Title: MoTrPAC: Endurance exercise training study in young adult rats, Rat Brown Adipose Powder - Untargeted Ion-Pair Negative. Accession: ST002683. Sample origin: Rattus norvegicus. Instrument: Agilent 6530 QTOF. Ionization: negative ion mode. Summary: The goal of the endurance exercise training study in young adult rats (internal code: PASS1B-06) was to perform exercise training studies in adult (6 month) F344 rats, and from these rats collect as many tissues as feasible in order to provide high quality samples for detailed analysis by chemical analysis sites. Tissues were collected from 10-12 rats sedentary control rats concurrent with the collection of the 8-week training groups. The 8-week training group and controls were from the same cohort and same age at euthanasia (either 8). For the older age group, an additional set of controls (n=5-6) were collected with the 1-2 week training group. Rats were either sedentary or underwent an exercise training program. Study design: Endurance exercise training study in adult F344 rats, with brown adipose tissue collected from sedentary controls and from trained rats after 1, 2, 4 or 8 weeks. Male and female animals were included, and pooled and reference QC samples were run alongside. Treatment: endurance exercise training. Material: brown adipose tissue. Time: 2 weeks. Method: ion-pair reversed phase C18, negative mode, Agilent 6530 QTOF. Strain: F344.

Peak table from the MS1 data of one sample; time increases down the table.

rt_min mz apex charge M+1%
1.78 363.949 2.4e3 - -
1.78 506.002 2.1e3 - -
1.78 599.964 2.0e3 - -
1.80 328.108 8.8e3 - -
1.80 324.006 7.0e3 - -
1.80 413.034 5.0e3 - -
1.80 481.994 4.3e3 - -
1.80 646.003 3.9e3 - -
1.80 401.080 3.7e3 - -
1.80 572.015 3.4e3 1 55
1.80 571.019 2.8e3 - -
1.80 484.090 2.8e3 - -
1.80 565.993 2.7e3 - -
1.80 415.032 2.7e3 - -
1.80 566.095 2.3e3 - -
1.80 512.023 2.2e3 - -
1.80 321.000 2.1e3 - -
1.80 728.003 2.1e3 - -
1.80 453.025 2.1e3 - -
1.80 588.003 2.1e3 - -
1.80 575.042 2.1e3 - -
1.81 470.039 9.5e3 1 19
1.81 477.066 8.1e3 1 25
1.81 395.062 7.6e3 1 21
1.81 488.012 7.0e3 1 21
1.81 233.022 6.1e3 - -
1.81 295.041 6.1e3 - -
1.81 552.043 4.8e3 1 57
1.81 559.069 4.6e3 - -
1.81 326.002 4.5e3 - -
1.81 495.039 4.5e3 1 32
1.81 394.053 3.9e3 - -
1.81 577.040 3.8e3 - -
1.81 483.082 2.9e3 - -
1.81 641.072 2.6e3 1 44
1.81 410.027 2.3e3 - -
1.81 735.030 2.3e3 - -
1.81 93.047 2.2e3 - -
1.81 579.034 2.2e3 - -
1.81 486.018 2.1e3 - -
1.81 371.028 2.1e3 - -
1.83 570.015 4.5e3 - -
1.83 286.105 3.9e3 1 29
1.83 546.025 3.4e3 - -
1.83 208.986 3.1e3 - -
1.83 628.028 2.7e3 - -
1.83 523.980 2.1e3 - -
1.83 652.015 2.1e3 - -
1.85 464.019 3.9e3 - -
1.85 568.014 2.4e3 - -
1.85 653.025 2.4e3 - -
1.86 206.010 5.0e3 - -
1.86 61.989 4.4e3 - -
1.86 496.957 3.2e3 - -
1.86 647.993 2.8e3 - -
1.88 143.992 5.7e3 - -
1.88 340.995 2.5e3 - -
1.90 223.020 3.2e3 - -
1.90 644.988 2.4e3 - -
1.91 398.982 1.0e4 1 23
1.91 305.024 5.3e3 - -
1.91 387.028 4.9e3 - -
1.91 516.954 4.9e3 - -
1.91 378.905 3.5e3 - -
1.91 296.901 3.0e3 - -
1.91 514.952 2.4e3 - -
1.91 1038.934 2.3e3 - -
1.91 518.951 2.3e3 - -
1.93 480.985 1.1e4 - -
1.93 456.996 8.8e3 1 21
1.93 638.974 6.0e3 1 35
1.93 476.965 4.6e3 - -
1.93 562.987 4.5e3 - -
1.93 434.951 3.9e3 - -
1.93 738.954 3.0e3 - -
1.93 614.989 2.6e3 - -
1.93 578.957 2.3e3 - -
1.93 662.978 2.3e3 - -
1.93 368.925 2.3e3 - -
1.93 796.963 2.2e3 - -
1.93 596.956 2.1e3 - -
1.95 556.972 1.1e4 1 27
1.95 474.969 1.0e4 - -
1.95 539.000 9.2e3 - -
1.95 316.979 8.9e3 1 19
1.95 545.015 5.7e3 - -
1.95 621.001 5.3e3 - -
1.95 482.984 5.1e3 - -
1.95 232.870 4.1e3 - -
1.95 146.966 4.0e3 - -
1.95 656.954 3.9e3 - -
1.95 572.956 3.9e3 - -
1.95 394.962 3.8e3 - -
1.95 532.926 3.5e3 - -
1.95 720.974 3.3e3 1 50
1.95 560.989 3.1e3 - -
1.95 627.017 2.9e3 - -
1.95 364.000 2.9e3 - -
1.95 703.003 2.9e3 1 41
1.95 210.923 2.8e3 - -
1.95 374.928 2.7e3 - -
1.95 616.928 2.3e3 - -
1.95 654.950 2.3e3 - -
1.95 412.935 2.2e3 - -
1.95 477.976 2.2e3 - -
1.96 714.962 3.3e3 - -
1.96 632.957 3.2e3 - -
1.96 598.957 3.1e3 - -
1.96 450.924 2.8e3 - -
1.96 410.942 2.7e3 - -
1.96 446.004 2.6e3 - -
1.96 674.935 2.6e3 - -
1.96 554.981 2.5e3 - -
1.96 368.920 2.5e3 - -
1.96 636.971 2.2e3 - -
1.96 235.979 2.0e3 - -
1.98 375.019 6.6e3 - -
1.98 510.936 3.8e3 - -
1.98 592.939 3.5e3 - -
1.98 481.986 2.5e3 - -
1.98 508.936 2.4e3 - -
1.98 428.933 2.4e3 - -
1.98 718.975 2.3e3 - -
2.00 574.950 4.6e3 1 53
2.00 640.971 3.5e3 - -
2.00 614.927 3.3e3 - -
2.00 220.009 2.7e3 - -
2.00 590.940 2.7e3 - -
2.00 732.934 2.6e3 - -
2.00 475.973 2.5e3 - -
2.00 552.888 2.3e3 - -
2.00 396.876 2.2e3 - -
2.00 578.962 2.2e3 - -
2.01 392.966 6.9e3 1 25
2.01 332.975 4.4e3 - -
2.01 334.974 3.1e3 - -
2.01 505.000 2.6e3 - -
2.01 658.945 2.6e3 - -
2.01 512.935 2.4e3 - -
2.01 632.892 2.3e3 - -
2.01 554.875 2.3e3 - -
2.01 559.968 2.2e3 - -
2.01 436.949 2.1e3 - -
2.01 270.943 2.1e3 - -
2.03 236.972 8.9e3 - -
2.03 397.004 7.9e3 - -
2.03 498.980 4.6e3 - -
2.03 496.969 4.0e3 - -
2.03 321.019 3.9e3 - -
2.03 490.964 3.9e3 - -
2.03 315.003 3.6e3 - -
2.03 293.020 3.5e3 - -
2.03 580.981 3.1e3 1 42
2.03 293.050 2.4e3 - -
2.03 511.947 2.3e3 - -
2.03 432.950 2.1e3 - -
2.03 540.001 2.1e3 - -
2.05 250.973 5.6e3 - -
2.05 414.976 5.1e3 - -
2.05 416.975 4.7e3 - -
2.05 492.953 4.2e3 - -
2.05 422.999 3.2e3 - -
2.05 232.999 3.0e3 - -
2.05 550.891 2.5e3 - -
2.05 282.026 2.3e3 - -
2.05 281.997 2.3e3 - -
2.05 756.943 2.1e3 - -
2.06 252.968 3.0e3 - -
2.06 404.125 2.7e3 - -
2.06 116.972 2.6e3 - -
2.06 534.928 2.2e3 - -
2.08 267.935 2.2e3 - -
2.11 420.059 5.6e3 - -
2.11 442.042 2.4e3 - -
2.13 338.056 7.8e3 - -
2.13 327.063 2.9e3 - -
2.13 378.011 2.7e3 - -
2.13 438.032 2.6e3 - -
2.13 360.039 2.2e3 - -
2.13 460.013 2.2e3 - -
2.15 262.070 5.6e3 - -
2.15 356.029 4.7e3 - -
2.15 236.003 2.8e3 - -
2.15 284.051 2.8e3 - -
2.15 358.026 2.2e3 - -
2.16 319.985 3.4e3 - -
2.16 250.952 2.9e3 - -
2.16 473.063 2.6e3 - -
2.16 580.166 2.6e3 - -
2.16 513.116 2.3e3 - -
2.18 339.163 4.3e3 - -
2.18 360.133 4.3e3 - -
2.18 467.045 2.7e3 - -
2.18 429.099 2.7e3 - -
2.18 497.151 2.5e3 - -
2.18 449.083 2.4e3 - -
2.18 392.153 2.3e3 - -
2.18 509.106 2.3e3 - -
2.18 504.194 2.1e3 - -
2.18 733.244 2.0e3 - -
2.20 409.129 8.5e3 1 29
2.20 480.203 7.6e3 1 28
2.20 304.103 6.2e3 - -
2.20 491.132 6.0e3 1 21
2.20 530.189 5.5e3 1 33
2.20 415.147 5.3e3 - -
2.20 518.245 5.2e3 - -
2.20 427.102 5.0e3 - -
2.20 189.097 4.8e3 - -
2.20 417.062 3.7e3 - -
2.20 639.297 3.4e3 - -
2.20 398.062 2.8e3 - -
2.20 543.123 2.5e3 - -
2.20 586.185 2.3e3 - -
2.20 520.156 2.3e3 - -
2.20 342.173 2.1e3 - -
2.20 492.241 2.1e3 - -
2.21 418.141 9.5e3 1 22
2.21 289.184 7.6e3 - -
2.21 486.221 7.1e3 1 24
2.21 459.121 5.8e3 - -
2.21 436.243 5.3e3 - -
2.21 354.083 4.9e3 - -
2.21 562.205 4.8e3 1 32
2.21 440.122 4.2e3 - -
2.21 568.223 3.6e3 - -
2.21 536.207 3.3e3 - -
2.21 633.278 3.3e3 - -
2.21 498.175 3.1e3 - -
2.21 408.213 3.1e3 - -
2.21 405.105 3.0e3 - -
2.21 500.167 2.8e3 - -
2.21 598.137 2.7e3 - -
2.21 469.135 2.4e3 - -
2.21 179.056 2.4e3 - -
2.21 683.267 2.3e3 - -
2.21 457.181 2.3e3 - -
2.21 424.094 2.2e3 - -
2.21 589.317 2.1e3 - -
2.23 548.152 2.8e3 1 46
2.23 108.021 2.3e3 - -
2.25 380.089 2.2e3 - -
2.26 424.139 4.3e3 - -
2.26 256.094 3.2e3 - -
2.26 434.951 2.2e3 - -
2.28 481.135 3.7e3 - -
2.28 326.988 3.2e3 - -
2.28 458.103 3.2e3 - -
2.30 472.054 2.7e3 - -
2.30 616.086 2.7e3 - -
2.30 628.041 2.5e3 - -
2.30 423.033 2.5e3 - -
2.30 394.072 2.3e3 - -
2.30 710.049 2.0e3 - -
2.31 470.056 6.4e3 - -
2.31 534.083 4.3e3 - -
2.31 528.069 3.4e3 - -
2.31 548.039 2.4e3 - -
2.31 634.064 2.0e3 - -
2.33 376.098 5.8e3 - -
2.33 512.079 2.6e3 - -
2.33 599.142 2.3e3 - -
2.33 345.992 2.3e3 - -
2.35 523.157 7.4e3 - -
2.35 131.945 4.5e3 - -
2.35 464.038 4.0e3 - -
2.35 535.110 3.7e3 - -
2.35 308.046 3.3e3 - -
2.35 517.039 3.2e3 - -
2.35 605.159 3.1e3 - -
2.35 617.114 3.0e3 - -
2.35 699.116 2.7e3 - -
2.35 131.916 2.6e3 - -
2.35 289.080 2.5e3 - -
2.35 611.176 2.4e3 - -
2.35 467.049 2.4e3 - -
2.36 294.095 7.8e3 - -
2.36 114.934 7.3e3 - -
2.36 417.065 7.2e3 - -
2.36 541.129 6.9e3 1 30
2.36 665.303 6.5e3 1 31
2.36 368.077 6.1e3 1 19
2.36 600.249 6.0e3 - -
2.36 270.005 6.0e3 - -
2.36 383.143 5.3e3 1 34
2.36 277.084 5.2e3 - -
2.36 310.150 5.2e3 - -
2.36 379.119 5.1e3 - -
2.36 576.159 4.4e3 - -
2.36 623.133 4.3e3 1 30
2.36 465.145 4.3e3 - -
2.36 524.265 4.2e3 - -
2.36 218.111 4.1e3 - -
2.36 435.038 4.0e3 - -
2.36 446.066 3.6e3 - -
2.36 453.195 3.3e3 - -
2.36 688.186 3.0e3 - -
2.36 765.278 2.7e3 - -
2.36 588.212 2.4e3 - -
2.36 687.290 2.4e3 - -
2.36 643.174 2.3e3 - -
2.36 770.188 2.3e3 - -
2.36 462.134 2.2e3 - -
2.36 490.097 2.2e3 - -
2.36 677.255 2.1e3 - -
2.36 271.006 2.1e3 - -
2.38 448.195 1.1e4 1 28
2.38 518.245 1.0e4 1 24
2.38 459.125 1.0e4 1 22
2.38 377.123 9.6e3 - -
2.38 530.198 8.9e3 1 25
2.38 136.108 8.7e3 - -
2.38 601.271 8.4e3 - -
2.38 594.229 7.5e3 1 24
2.38 454.215 6.9e3 1 26
2.38 612.201 6.3e3 1 34
2.38 215.065 6.0e3 - -
2.38 671.323 5.7e3 - -
2.38 595.339 5.7e3 - -
2.38 683.275 5.6e3 1 35
2.38 742.396 5.1e3 - -
2.38 588.113 4.8e3 1 60
2.38 371.188 4.6e3 - -
2.38 736.376 4.6e3 - -
2.38 754.347 4.4e3 - -
2.38 529.177 4.2e3 - -
2.38 549.215 4.2e3 - -
2.38 570.142 4.2e3 - -
2.38 402.159 4.1e3 - -
2.38 246.029 3.9e3 - -
2.38 303.044 3.9e3 - -
2.38 760.368 3.7e3 - -
2.38 603.269 3.5e3 - -
2.38 714.246 3.4e3 - -
2.38 452.211 3.1e3 - -
2.38 702.290 3.0e3 - -
2.38 456.119 3.0e3 - -
2.38 534.214 2.9e3 - -
2.38 836.352 2.9e3 - -
2.38 676.233 2.8e3 - -
2.38 288.180 2.8e3 - -
2.38 720.266 2.7e3 - -
2.38 380.132 2.7e3 - -
2.38 317.101 2.6e3 - -
2.38 818.381 2.5e3 - -
2.38 677.342 2.5e3 - -
2.38 747.206 2.5e3 - -
2.38 748.414 2.4e3 - -
2.38 606.275 2.4e3 - -
2.38 505.086 2.4e3 - -
2.38 696.274 2.3e3 - -
2.38 375.121 2.3e3 - -
2.38 759.259 2.3e3 - -
2.38 463.141 2.2e3 - -
2.38 439.052 2.1e3 - -
2.38 771.299 2.1e3 - -
2.38 537.109 2.1e3 - -
2.40 583.300 1.0e4 1 31
2.40 100.934 6.9e3 - -
2.40 561.171 6.5e3 1 36
2.40 607.293 6.4e3 1 29
2.40 423.083 5.8e3 1 31
2.40 115.921 5.0e3 - -
2.40 536.219 4.9e3 1 43
2.40 110.025 4.7e3 - -
2.40 558.164 3.9e3 1 43
2.40 694.206 3.9e3 1 34
2.40 594.137 3.5e3 - -
2.40 618.222 3.4e3 - -
2.40 753.328 3.1e3 - -
2.40 689.296 3.0e3 - -
2.40 547.150 2.9e3 - -
2.40 379.173 2.9e3 - -
2.40 747.307 2.8e3 - -
2.40 295.204 2.8e3 - -
2.40 567.189 2.7e3 - -
2.40 613.313 2.5e3 - -
2.40 564.178 2.4e3 - -
2.40 528.199 2.4e3 - -
2.40 670.117 2.4e3 - -
2.40 605.287 2.3e3 - -
2.40 741.192 2.3e3 - -
2.40 441.054 2.3e3 - -
2.40 701.095 2.3e3 - -
2.40 312.069 2.3e3 - -
2.40 173.962 2.3e3 - -
2.40 682.254 2.3e3 - -
2.40 555.235 2.2e3 - -
2.40 543.199 2.0e3 - -
2.41 447.172 9.0e3 - -
2.41 306.051 9.0e3 - -
2.41 111.021 4.9e3 - -
2.41 478.142 3.7e3 - -
2.41 517.139 3.1e3 - -
2.41 442.156 3.1e3 - -
2.41 499.070 3.1e3 - -
2.41 432.031 3.0e3 - -
2.41 700.226 2.6e3 - -
2.41 358.235 2.3e3 - -
2.41 631.214 2.2e3 - -
